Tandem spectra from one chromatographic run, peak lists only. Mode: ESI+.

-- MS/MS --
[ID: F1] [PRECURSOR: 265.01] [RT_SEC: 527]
m/z (Th),intensity (%)
94.9915,14
119.9439,22
141.0516,17
145.1920,18
148.9910,22
173.0085,12
190.0123,16
193.1001,22
194.1667,24
205.0667,35
206.9666,51
208.1576,51
209.2070,88
219.2090,32
220.1049,24
229.2685,23
233.2752,39
239.0307,19
247.2465,100
250.2052,49
259.2262,51
262.0734,16

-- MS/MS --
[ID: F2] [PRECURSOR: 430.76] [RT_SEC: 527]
m/z (Th),intensity (%)
268.2106,21
299.1519,25
300.0903,20
317.1312,78
319.8457,13
328.1150,39
333.7589,34
336.9433,17
340.9570,20
349.9107,42
359.2065,54
369.8757,15
373.1687,12
386.2218,16
395.2619,13
400.4020,15
408.7911,36
412.1177,77
413.1615,100
414.1551,26
418.7137,27
422.1924,29

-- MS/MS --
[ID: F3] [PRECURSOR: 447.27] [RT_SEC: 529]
m/z (Th),intensity (%)
249.9636,2
278.0597,4
278.8344,3
303.9982,7
304.7932,6
315.9701,3
321.3088,3
331.7955,6
332.7413,31
344.3072,5
345.2236,11
347.2159,6
348.3138,9
348.9915,14
350.0345,100
351.0779,6
353.7798,3
375.1149,8
391.6845,14
392.3121,11
410.9050,2
429.2899,6

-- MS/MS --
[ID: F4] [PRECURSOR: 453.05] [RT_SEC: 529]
m/z (Th),intensity (%)
177.0757,4
249.0859,100
269.2729,3
321.2022,3
322.1614,2
338.9896,10
340.2538,3
375.9845,3
376.9831,2
381.1871,3
391.0531,2
392.1169,2
396.9919,2
397.9118,12
398.6976,5
421.1977,3
423.2296,3
427.7951,2
434.3638,4
435.2566,11
439.0972,2
444.3886,2

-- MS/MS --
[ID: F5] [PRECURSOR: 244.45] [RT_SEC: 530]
m/z (Th),intensity (%)
85.1029,16
104.9956,29
116.1548,12
121.8524,22
137.0096,24
151.0415,100
153.1003,38
160.0590,41
168.9869,40
172.9941,12
173.9020,17
175.0305,52
187.0363,34
188.1243,13
199.2014,46
202.0737,69
209.0269,27
216.0229,34
217.1750,84
226.0274,25
229.1207,29
230.1340,43

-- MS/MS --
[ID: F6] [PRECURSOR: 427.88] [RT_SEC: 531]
m/z (Th),intensity (%)
197.1505,16
215.1973,21
229.2309,19
296.0529,46
301.1790,17
312.0695,95
313.1560,25
315.0592,24
325.9114,32
328.1862,15
339.9566,14
374.1803,26
381.3285,16
395.3053,23
396.1873,13
397.2113,15
405.3136,14
409.2234,100
410.2045,32
412.0892,19
418.3336,74
419.0654,15

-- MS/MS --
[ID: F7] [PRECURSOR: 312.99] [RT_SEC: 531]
m/z (Th),intensity (%)
90.9828,5
148.9783,40
166.0508,3
183.1012,4
184.0112,2
199.0382,3
200.1049,4
204.8132,100
213.2075,7
216.0398,3
223.1241,3
238.2446,14
241.1285,4
254.2837,9
261.9038,4
267.2346,5
281.2719,8
285.0232,6
290.2200,6
295.2149,15
296.1917,5
304.0736,10

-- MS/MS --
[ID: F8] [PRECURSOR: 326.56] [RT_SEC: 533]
m/z (Th),intensity (%)
158.8914,1
211.9523,2
230.8194,2
231.8876,24
238.9968,4
250.8274,1
268.9965,100
270.1052,1
290.0532,4
303.1239,2
308.2898,2

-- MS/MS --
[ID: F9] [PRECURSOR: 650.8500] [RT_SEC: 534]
m/z (Th),intensity (%)
331.0645,37
388.8250,23
410.8593,23
416.1677,28
432.3827,22
447.1607,87
486.1982,23
487.8333,22
488.5951,46
536.2593,48
544.8151,26
569.4684,31
588.3342,40
601.4041,22
606.5259,34
607.2340,87
618.4089,25
619.2939,24
632.0187,76
633.1376,100
633.9836,46
641.5313,56

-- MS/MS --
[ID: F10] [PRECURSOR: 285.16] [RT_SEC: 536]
m/z (Th),intensity (%)
115.9966,8
117.0524,2
124.9211,5
141.1084,6
173.1529,6
186.9736,3
200.8330,3
205.0817,8
211.2282,7
215.1853,15
223.0694,57
225.1613,14
227.0492,3
229.1573,3
235.1821,19
238.9988,13
249.0560,14
253.0105,27
254.2906,6
257.2843,7
267.1126,100
269.9396,19

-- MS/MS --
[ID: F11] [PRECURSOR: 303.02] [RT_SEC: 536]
m/z (Th),intensity (%)
127.1222,7
154.9293,6
184.9984,6
189.0540,16
204.0618,7
208.7828,23
213.0281,16
223.7677,7
229.2008,6
234.8437,7
245.9644,43
247.1502,8
257.1739,13
267.1947,24
273.2645,7
274.0424,18
285.1701,100
286.0616,38
287.0334,20
287.7015,7
289.2855,9
293.9873,25

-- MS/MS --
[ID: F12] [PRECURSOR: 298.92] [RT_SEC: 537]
m/z (Th),intensity (%)
137.1094,7
195.0478,26
196.8678,15
213.0718,100
223.0104,15
229.1796,7
236.8633,34
239.3002,10
241.8129,11
244.9815,8
249.0992,13
262.2637,9
263.2064,17
267.2087,9
270.3108,8
271.3292,9
277.0727,7
281.1082,76
283.7399,9
289.1013,10
290.8334,12
292.3033,14

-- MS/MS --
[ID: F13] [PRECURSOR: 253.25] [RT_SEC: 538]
m/z (Th),intensity (%)
99.0003,6
132.8839,16
143.0874,10
179.1186,14
183.0130,9
186.9039,8
193.0463,8
194.1474,23
195.1809,18
197.0755,16
207.2201,7
215.0938,12
217.1571,32
219.2023,6
223.1705,81
223.8580,13
226.1829,13
235.1595,100
236.1123,17
237.1749,7
240.8722,6
250.2384,6

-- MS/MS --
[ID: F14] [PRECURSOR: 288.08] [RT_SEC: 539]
m/z (Th),intensity (%)
128.9302,14
142.9576,13
159.0490,11
160.1600,11
174.8256,29
176.9073,32
178.0966,18
181.9005,14
213.0587,10
218.2753,10
222.0822,12
228.2404,12
244.0713,14
256.2344,50
260.0511,15
260.9562,31
265.7584,10
270.1418,100
271.0352,25
272.9831,11
274.1660,9
279.9215,28

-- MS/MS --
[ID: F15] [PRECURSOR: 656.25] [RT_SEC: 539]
m/z (Th),intensity (%)
396.3546,46
410.4114,32
451.9659,100
496.4120,23
507.1748,24
518.3279,37
520.4210,25
525.3342,93
532.9437,22
540.2665,22
541.3854,63
543.4150,34
554.6821,22
566.5232,27
582.1320,34
586.2130,31
589.7516,26
612.6078,38
620.0216,31
637.3640,75
638.2600,79
647.4382,32

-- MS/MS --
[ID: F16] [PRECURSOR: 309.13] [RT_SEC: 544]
m/z (Th),intensity (%)
137.1411,5
153.0989,21
168.2127,6
177.9441,35
193.0997,5
195.0581,19
199.1846,5
220.8535,15
231.1025,5
233.1152,9
236.2063,5
237.2387,5
238.0669,7
251.7255,22
255.2121,9
259.8946,7
265.2393,14
273.1518,35
277.2054,10
291.1981,100
294.3617,16
299.8728,19

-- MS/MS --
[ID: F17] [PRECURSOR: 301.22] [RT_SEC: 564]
m/z (Th),intensity (%)
132.0884,13
135.1196,5
166.0792,10
187.2081,7
201.0619,12
228.8942,9
231.0975,6
241.0762,13
245.1495,18
247.1396,6
255.1096,24
269.1756,32
271.8919,6
273.2525,26
278.1193,12
278.9190,8
282.3133,17
283.1899,100
284.0620,25
286.1497,33
287.3100,9
291.8996,38

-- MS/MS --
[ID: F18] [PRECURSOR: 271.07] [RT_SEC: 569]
m/z (Th),intensity (%)
107.0393,5
119.0251,7
143.0759,8
146.9358,5
150.0031,8
158.0833,42
169.1038,12
172.2219,7
175.1313,10
201.1142,5
207.1496,15
217.0801,8
219.1984,6
223.1917,8
225.1362,16
229.1297,8
232.9600,11
239.0656,100
243.1931,5
253.1905,75
256.9362,5
261.1095,6

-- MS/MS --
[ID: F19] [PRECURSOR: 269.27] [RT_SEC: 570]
m/z (Th),intensity (%)
121.8982,10
126.9653,5
135.1455,9
137.9241,6
147.9160,11
149.1588,6
154.9692,10
161.0430,5
170.9869,7
177.1504,5
191.1184,11
195.1219,6
205.2490,58
210.1838,5
215.1607,8
223.1513,19
233.0015,25
237.2063,24
246.0724,6
251.1714,85
252.2174,100
254.0525,7

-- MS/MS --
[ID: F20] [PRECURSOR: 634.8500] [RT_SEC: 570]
m/z (Th),intensity (%)
288.9858,13
310.3327,15
423.9651,14
430.4906,20
470.7881,14
473.2677,15
519.0203,15
519.9775,19
526.6118,19
532.6285,17
543.8202,16
563.4536,19
567.7506,13
590.4619,29
599.4304,13
602.4435,13
606.3008,19
616.1683,67
617.0942,100
618.0551,17
625.1450,25
626.1072,30

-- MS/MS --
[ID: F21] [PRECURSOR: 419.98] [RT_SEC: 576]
m/z (Th),intensity (%)
261.2575,16
288.2500,35
289.1887,14
309.1609,16
316.9488,18
329.8768,23
340.1438,15
364.2849,20
366.0212,15
366.6608,16
374.2283,24
375.3298,20
381.3040,19
382.7838,22
387.2502,48
388.3796,28
389.3903,26
397.0393,28
401.2635,66
402.3630,100
410.2412,19
411.3487,28

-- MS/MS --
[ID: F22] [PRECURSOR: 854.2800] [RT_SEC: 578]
m/z (Th),intensity (%)
533.6903,19
553.0979,18
592.2231,22
618.2941,19
649.8682,24
656.3400,24
706.4631,17
721.7648,29
763.4978,15
772.6516,23
773.6946,28
789.4783,30
792.7976,27
804.3990,18
810.2413,39
817.2162,22
821.1625,22
831.4028,15
835.3921,100
836.3099,79
837.3983,30
842.5896,26

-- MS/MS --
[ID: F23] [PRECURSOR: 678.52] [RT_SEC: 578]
m/z (Th),intensity (%)
380.3564,24
474.9836,61
514.4569,26
516.5304,26
517.3927,25
524.2858,15
548.3952,17
563.3386,33
584.3761,20
596.8146,17
607.1495,28
616.2637,16
624.2416,26
637.4435,25
641.8540,18
643.5098,16
646.2655,21
650.5808,14
651.5325,17
660.3267,100
661.3674,17
664.0704,19

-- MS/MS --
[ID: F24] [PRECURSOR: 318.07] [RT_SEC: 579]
m/z (Th),intensity (%)
158.8870,8
167.8375,1
202.2461,1
204.0249,3
204.7957,2
216.2370,2
223.2284,3
224.1956,9
224.8547,2
260.9988,100
282.0913,2
285.1199,1
288.7630,31
289.8715,4
300.2393,5
308.7021,2
309.3078,1

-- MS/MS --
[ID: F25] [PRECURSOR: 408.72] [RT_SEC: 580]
m/z (Th),intensity (%)
182.0720,8
215.1329,7
243.0606,12
255.1575,6
261.2207,7
276.9662,74
279.3041,31
281.1917,7
296.0782,6
327.8057,15
329.8130,5
334.8226,8
337.1993,11
338.2908,10
348.3215,6
349.3769,6
363.2482,8
372.1819,7
376.8804,24
390.1750,73
391.3159,100
399.9015,19

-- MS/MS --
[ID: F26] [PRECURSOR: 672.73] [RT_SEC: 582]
m/z (Th),intensity (%)
353.7385,32
485.2038,40
507.4194,43
510.3619,37
511.2699,28
541.4152,32
555.2844,29
560.2930,39
618.7654,32
626.2921,37
628.9296,78
632.3479,33
640.5082,51
641.5407,53
652.1144,62
653.6832,30
654.3866,97
655.1858,100
657.3445,31
660.8091,54
661.4140,33
662.5176,29

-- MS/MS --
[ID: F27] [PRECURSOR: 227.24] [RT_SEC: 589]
m/z (Th),intensity (%)
80.9701,10
83.0269,7
92.9207,9
95.0420,18
97.0386,11
106.9891,18
109.0946,27
111.0371,8
112.8831,15
121.1035,18
135.1194,43
139.0379,10
151.0622,12
154.9719,16
163.0685,6
185.1555,8
191.1100,85
195.0609,12
199.0646,10
209.0958,100
213.0845,39
218.1103,7

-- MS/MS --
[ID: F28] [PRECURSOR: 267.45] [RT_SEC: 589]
m/z (Th),intensity (%)
121.0213,9
136.9264,13
145.0321,6
147.1447,6
167.0362,5
175.2272,5
177.0326,11
193.1996,17
205.1201,6
207.1386,6
209.0948,17
210.2092,7
211.1107,23
216.9976,16
221.1756,12
223.1485,10
226.0638,7
235.0775,100
236.2805,5
237.0294,5
239.1008,10
249.1520,89

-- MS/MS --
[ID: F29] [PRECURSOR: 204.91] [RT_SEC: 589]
m/z (Th),intensity (%)
80.9222,5
93.1004,7
95.0182,11
107.0362,19
109.0397,10
116.0924,9
119.0118,6
121.1149,26
125.1159,8
129.0577,4
135.1674,100
145.0839,9
149.1074,40
157.1355,4
158.9782,32
163.1080,48
177.0922,44
183.1842,4
187.1423,67
189.9429,12
192.9969,5
202.1078,5

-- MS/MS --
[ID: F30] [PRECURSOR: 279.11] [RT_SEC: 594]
m/z (Th),intensity (%)
86.0299,1
119.9987,3
136.9655,3
149.0117,26
153.0768,11
163.0617,1
166.1855,1
174.1743,1
191.1617,1
203.9524,10
204.7578,100
207.2409,1
218.9910,4
220.1693,2
233.1884,4
242.9483,3
247.2300,3
251.0531,1
259.1333,1
261.0611,18
262.1955,1

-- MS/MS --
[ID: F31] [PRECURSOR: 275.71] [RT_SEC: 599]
m/z (Th),intensity (%)
105.0550,30
106.0442,12
132.0472,10
137.9443,14
144.9046,8
149.0337,22
187.0583,15
200.1568,18
216.2327,9
217.0846,12
218.2152,24
229.2281,26
230.1324,15
242.9758,23
243.9514,31
245.2303,17
247.2135,25
247.9827,11
257.1733,100
258.2492,45
260.8938,12
267.2234,9

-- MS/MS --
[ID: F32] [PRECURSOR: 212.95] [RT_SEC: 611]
m/z (Th),intensity (%)
67.0308,4
70.9573,4
81.0096,3
85.0672,3
87.0092,3
96.9294,18
106.9698,2
109.0370,16
112.9621,3
135.1369,2
151.1322,2
153.0211,4
158.0136,5
159.1577,4
167.1204,6
168.0572,4
171.1015,36
185.1801,20
189.0115,7
191.2141,2
195.0307,100
196.1745,5

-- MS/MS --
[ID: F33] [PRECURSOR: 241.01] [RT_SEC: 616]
m/z (Th),intensity (%)
72.0348,8
102.9169,6
110.9361,6
122.9877,6
138.0001,6
139.0411,13
146.9815,11
150.1450,17
162.9690,8
195.1460,44
197.0366,10
198.0653,23
199.1372,25
209.0238,32
211.8688,7
213.0051,31
218.0992,31
219.0825,11
223.1377,100
224.9326,12
226.1427,14
235.8604,32

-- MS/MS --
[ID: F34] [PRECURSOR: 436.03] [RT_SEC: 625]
m/z (Th),intensity (%)
279.2819,15
320.1272,13
321.1299,28
328.1698,13
336.3007,11
344.9709,20
345.9125,12
354.2451,20
362.7288,26
371.0671,12
377.3419,13
390.3206,11
404.2745,27
408.1960,14
412.1120,16
417.1538,45
418.1639,53
418.7921,13
419.8871,22
427.0830,100
427.7682,43
428.3717,15

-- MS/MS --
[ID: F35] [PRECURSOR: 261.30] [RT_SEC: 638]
m/z (Th),intensity (%)
85.1171,1
86.0492,12
112.9624,3
120.0277,94
147.1034,3
188.1960,2
198.1321,1
200.8469,1
203.1198,2
205.0779,2
216.1035,43
225.2706,2
233.0575,100
243.1463,7

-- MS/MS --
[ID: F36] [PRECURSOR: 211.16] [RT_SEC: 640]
m/z (Th),intensity (%)
67.0611,4
70.9657,9
80.9864,11
95.0451,22
97.1191,4
109.0479,29
110.8763,6
123.1196,15
126.8625,6
132.8319,6
137.1490,4
140.9487,11
151.1684,5
155.0641,59
165.1989,17
169.1555,22
175.0957,14
179.1455,5
183.1857,13
193.1117,100
195.2127,5
197.2090,9

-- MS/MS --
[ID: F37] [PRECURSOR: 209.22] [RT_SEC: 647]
m/z (Th),intensity (%)
85.0936,2
107.0762,2
109.0792,59
121.0738,5
122.9596,10
127.0722,100
135.0836,16
139.1010,21
145.0778,3
147.0270,3
148.9355,14
150.9918,4
151.8408,2
152.9740,23
163.0614,5
165.1675,5
167.0960,12
168.0805,2
173.1701,11
181.0561,11
191.2090,96
199.2276,3

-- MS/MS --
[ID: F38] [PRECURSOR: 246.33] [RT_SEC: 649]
m/z (Th),intensity (%)
105.0739,7
143.1752,8
146.1488,4
150.1866,14
152.9834,5
166.1335,6
166.8356,7
169.2097,10
174.7979,15
176.1083,17
176.9992,7
187.0226,21
189.8086,13
191.0584,22
200.1075,100
203.9244,12
214.2721,11
217.8992,31
227.9592,92
229.1162,27
232.1630,13
236.8759,19

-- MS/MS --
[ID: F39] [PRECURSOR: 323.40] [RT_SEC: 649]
m/z (Th),intensity (%)
167.1045,3
192.9463,4
207.1817,4
233.2080,13
234.8000,10
239.1636,3
242.2957,4
251.2848,14
259.3247,4
260.0851,2
263.1967,4
267.1737,8
277.0481,100
278.1140,14
279.1978,10
280.8586,2
285.7051,4
287.3191,3
291.2493,11
305.2030,79
306.1121,6
314.1367,3

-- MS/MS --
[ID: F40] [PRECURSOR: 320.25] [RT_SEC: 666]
m/z (Th),intensity (%)
118.9666,9
151.0835,9
172.9950,9
189.0697,7
207.0182,14
211.8786,11
217.1347,7
241.8060,8
256.0201,10
274.1575,12
276.2392,9
285.1629,9
288.2891,31
291.8600,18
292.7744,14
296.8095,25
299.0615,13
299.8190,7
302.0901,100
304.7749,11
306.0784,15
314.0121,8

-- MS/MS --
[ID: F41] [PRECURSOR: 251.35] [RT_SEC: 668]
m/z (Th),intensity (%)
107.0653,5
126.9450,7
135.1734,11
142.8893,5
148.9663,10
151.0793,17
153.0390,5
168.9991,7
177.1757,19
182.1208,13
191.1313,13
197.0468,9
201.1484,8
205.2304,14
214.9644,11
219.2180,25
229.0193,5
230.1683,14
231.1208,10
233.0896,100
234.0986,14
245.1460,17

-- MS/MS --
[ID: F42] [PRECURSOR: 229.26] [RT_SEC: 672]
m/z (Th),intensity (%)
107.9700,39
116.0731,23
144.1385,19
147.1139,18
151.1080,23
155.1797,20
159.1467,26
168.9605,10
170.9465,30
173.0017,51
175.1595,16
180.1663,14
183.0966,16
187.2075,43
196.1302,21
200.2448,31
201.1289,23
202.0438,21
211.0739,100
212.1041,18
214.1200,11
220.2461,13

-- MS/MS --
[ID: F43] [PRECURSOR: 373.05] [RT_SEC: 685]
m/z (Th),intensity (%)
130.0622,15
136.8508,13
147.0924,22
148.1902,6
158.9634,9
160.0614,8
219.0924,17
243.1392,7
260.2637,10
275.2542,26
276.0177,7
291.1257,22
303.2670,9
329.4073,10
335.6604,13
337.1793,17
337.8336,7
341.2272,10
345.2422,7
354.2874,24
355.2176,100
356.7094,11

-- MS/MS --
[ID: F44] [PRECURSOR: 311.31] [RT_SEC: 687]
m/z (Th),intensity (%)
105.0058,5
152.1595,5
159.9388,4
178.9216,3
180.1277,5
221.9347,3
223.9682,5
233.2914,4
234.2374,4
257.2462,7
267.2182,6
268.9011,3
275.2368,52
276.1769,4
279.2586,28
281.1740,6
283.2495,7
288.9216,16
291.2538,4
293.1282,100
294.0373,7
301.9525,13

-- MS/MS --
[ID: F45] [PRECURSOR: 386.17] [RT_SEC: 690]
m/z (Th),intensity (%)
154.0414,41
166.0274,3
181.8413,100
240.2139,3
253.0109,4
263.0328,3
264.2735,30
289.1597,8
295.8505,91
302.1741,55
322.0917,2
326.2263,3
329.8397,6
342.0972,2
348.1764,4
350.2590,6
355.2879,3
367.3727,15
368.0514,57
369.3890,4
376.7744,6
378.3510,2

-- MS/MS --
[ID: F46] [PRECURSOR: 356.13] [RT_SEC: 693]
m/z (Th),intensity (%)
115.9237,31
195.1477,11
211.1072,8
223.2133,18
223.8314,12
225.0717,9
235.0188,14
268.7495,15
310.0987,9
310.8512,15
312.6871,9
318.0820,9
320.2733,21
324.1844,50
326.2142,19
328.0305,26
331.0284,7
332.8810,25
334.1552,18
338.1960,100
339.3477,14
347.3933,18

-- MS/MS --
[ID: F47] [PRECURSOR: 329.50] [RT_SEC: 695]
m/z (Th),intensity (%)
179.1702,3
207.0933,100
208.1246,14
209.2672,6
213.1507,3
215.8619,5
229.1553,3
245.3005,3
250.9185,3
252.8569,3
256.2655,4
257.2714,5
263.2783,3
269.1996,20
270.1075,4
273.0706,14
283.2874,3
291.2979,7
297.1812,3
311.2278,14
312.2463,5
314.1017,6

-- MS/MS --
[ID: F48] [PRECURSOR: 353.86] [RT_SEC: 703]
m/z (Th),intensity (%)
174.1412,6
174.8691,8
178.0649,8
193.1622,5
194.0966,5
220.9163,12
223.1294,5
228.2023,5
252.1861,5
254.2118,6
307.1938,16
308.1438,7
310.2440,6
317.1648,5
318.1517,18
321.0599,11
322.2029,9
335.3333,50
336.1617,100
336.8662,6
340.0162,5
344.3054,6

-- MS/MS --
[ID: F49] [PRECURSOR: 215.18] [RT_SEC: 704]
m/z (Th),intensity (%)
66.9666,3
95.1068,10
116.0835,9
118.9880,14
122.0101,3
130.0887,6
131.0472,8
141.1028,9
142.0822,8
143.1091,4
145.1331,25
157.9880,39
159.0873,100
173.1677,39
183.1841,12
187.1287,14
197.0754,27
198.0945,6
198.7658,5
200.0306,4
207.0194,6
209.2549,43

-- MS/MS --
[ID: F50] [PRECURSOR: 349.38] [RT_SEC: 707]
m/z (Th),intensity (%)
149.0991,4
195.1406,4
201.1267,2
207.1974,5
229.1324,3
233.0805,23
251.1357,17
271.1572,2
279.1722,32
280.1910,6
291.1957,8
296.2749,6
305.1562,19
306.3540,4
313.2245,11
317.2002,40
319.3120,4
321.0358,4
331.1345,100
332.2513,22
333.1641,3
339.6722,2

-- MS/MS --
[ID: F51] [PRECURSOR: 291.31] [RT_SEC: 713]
m/z (Th),intensity (%)
123.0136,3
135.1215,8
137.0628,10
145.0159,2
149.1626,4
159.0872,2
161.0780,4
163.0987,8
167.0092,4
175.0904,6
177.1513,6
179.1814,23
188.9919,4
203.2104,3
209.0016,3
221.0427,8
223.0386,2
231.1257,3
237.1585,6
255.1983,20
259.2461,3
273.1369,100

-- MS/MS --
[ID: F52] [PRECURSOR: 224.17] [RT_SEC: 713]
m/z (Th),intensity (%)
107.0233,4
111.0819,7
123.0263,4
131.0318,5
133.9543,4
146.1537,27
147.9916,8
149.1298,5
166.0911,13
168.0213,100
176.8262,6
177.8943,55
180.0032,8
192.1051,17
196.8704,7
200.8111,59
203.0831,9
210.2464,6
212.1048,25
216.9239,19
220.2518,17
221.2430,5

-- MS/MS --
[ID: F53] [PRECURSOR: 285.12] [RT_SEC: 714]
m/z (Th),intensity (%)
144.0491,7
160.1369,6
163.0531,4
172.1938,5
175.1026,5
208.8969,6
223.1397,42
226.2604,8
229.2595,9
235.2482,8
239.0077,8
243.1008,13
249.1216,18
252.9961,36
257.0347,16
258.3133,5
267.0830,100
268.2561,7
276.0029,8
276.8237,8
278.8463,4
281.8408,4

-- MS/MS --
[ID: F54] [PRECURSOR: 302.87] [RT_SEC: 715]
m/z (Th),intensity (%)
127.0752,13
174.0449,19
180.0833,12
196.9268,14
199.1500,12
205.1445,22
209.1468,50
218.8890,11
229.2282,11
233.2114,13
241.2478,11
243.2282,23
245.2382,25
246.0952,30
256.2339,16
257.0809,47
270.3246,13
271.2331,21
284.1815,46
285.1921,100
286.2836,26
294.2930,15

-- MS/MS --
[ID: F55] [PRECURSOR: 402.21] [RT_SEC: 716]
m/z (Th),intensity (%)
170.0998,8
197.8461,27
292.1863,1
311.3154,7
311.9746,62
330.2073,1
366.2290,3
370.4093,2
383.8667,100

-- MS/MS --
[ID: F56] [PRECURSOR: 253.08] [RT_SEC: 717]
m/z (Th),intensity (%)
105.0065,20
126.8390,4
147.1815,4
149.0418,6
152.8532,3
168.8627,4
178.9832,4
183.0422,5
197.0039,6
203.2393,6
207.1129,4
211.2675,4
212.8669,3
216.8098,4
221.2238,6
225.2043,14
231.2283,5
235.2613,100
236.2089,5
237.9862,4
240.7697,5
249.8990,4

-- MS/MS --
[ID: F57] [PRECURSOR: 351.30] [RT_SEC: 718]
m/z (Th),intensity (%)
195.0985,2
209.1964,3
219.0869,2
235.0907,15
236.0268,1
251.2742,3
253.1820,9
270.7750,1
275.1838,3
277.3122,2
281.2471,24
282.2357,2
291.3326,2
293.0138,2
296.8317,2
304.8628,1
315.2299,8
319.2142,5
333.1436,100
333.8574,1
342.1660,2
348.8448,2

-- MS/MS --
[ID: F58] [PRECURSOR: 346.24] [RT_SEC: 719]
m/z (Th),intensity (%)
172.9717,56
175.0240,11
210.9518,17
218.0634,12
224.1263,11
271.1758,15
275.2194,10
286.0812,13
288.1505,30
293.0593,51
302.1708,20
303.2954,12
306.8287,13
310.3213,25
311.0388,53
314.2896,57
322.6541,13
328.0606,100
328.8293,47
329.6748,12
332.2693,19
337.4108,43

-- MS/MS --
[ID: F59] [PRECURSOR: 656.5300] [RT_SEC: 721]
m/z (Th),intensity (%)
328.2308,91
373.3610,28
403.9555,48
483.0940,17
491.9621,26
493.4868,22
495.8880,23
512.2672,38
517.1538,23
525.5573,37
541.2231,19
541.9716,33
550.7805,19
594.0622,37
597.4083,31
609.1388,18
619.2233,41
624.2209,40
625.3757,36
638.1982,100
639.4586,73
646.8510,19

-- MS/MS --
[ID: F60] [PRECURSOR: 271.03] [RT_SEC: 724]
m/z (Th),intensity (%)
86.0025,11
105.0490,32
119.1013,8
124.1481,13
124.9997,16
129.1271,8
147.1093,18
149.1031,17
162.8935,7
169.2003,15
172.9184,25
183.0483,27
186.9633,9
193.1886,9
211.1039,9
239.1187,55
243.1911,48
248.3094,13
252.0461,9
253.1299,100
257.3195,18
262.0530,18

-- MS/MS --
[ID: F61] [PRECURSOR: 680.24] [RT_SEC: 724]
m/z (Th),intensity (%)
270.0345,3
270.8488,2
280.8131,4
331.7878,2
349.7579,3
351.1284,100
352.1654,32
363.1490,3
365.9907,2
367.1533,4
368.0780,4
368.8023,4
369.6995,2
563.1505,11
564.3069,2
625.0734,2
643.3843,8
644.4058,5
648.3416,2
649.6919,2
661.2282,23
662.3201,13

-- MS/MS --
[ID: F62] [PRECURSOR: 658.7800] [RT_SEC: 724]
m/z (Th),intensity (%)
338.0658,17
347.0858,40
423.1047,16
493.8978,17
495.2773,17
496.4271,28
497.3932,20
525.2107,16
539.5503,17
569.3615,20
577.4492,29
615.6554,25
622.3905,21
623.2371,19
626.5641,26
627.2784,25
639.0197,19
640.3082,81
641.3370,100
642.0488,27
644.4950,34
649.4764,15

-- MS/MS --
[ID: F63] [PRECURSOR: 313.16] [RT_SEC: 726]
m/z (Th),intensity (%)
90.9854,22
139.0178,8
148.9274,64
199.1258,7
225.1514,9
237.7917,15
242.2542,6
249.0763,5
255.1239,5
257.1196,10
267.1895,11
270.3034,7
271.1667,8
274.8377,10
277.1484,19
278.2262,7
281.1383,13
285.2131,10
295.1794,100
297.2168,13
303.8610,11
307.9249,13

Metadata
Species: Okeania plumata
Instrument: LTQ Advantage Max spectrometer
Material: cyanobacteria
Method: LTQ Advantage Max
Project: Cyanobacteria, Okeania plumata
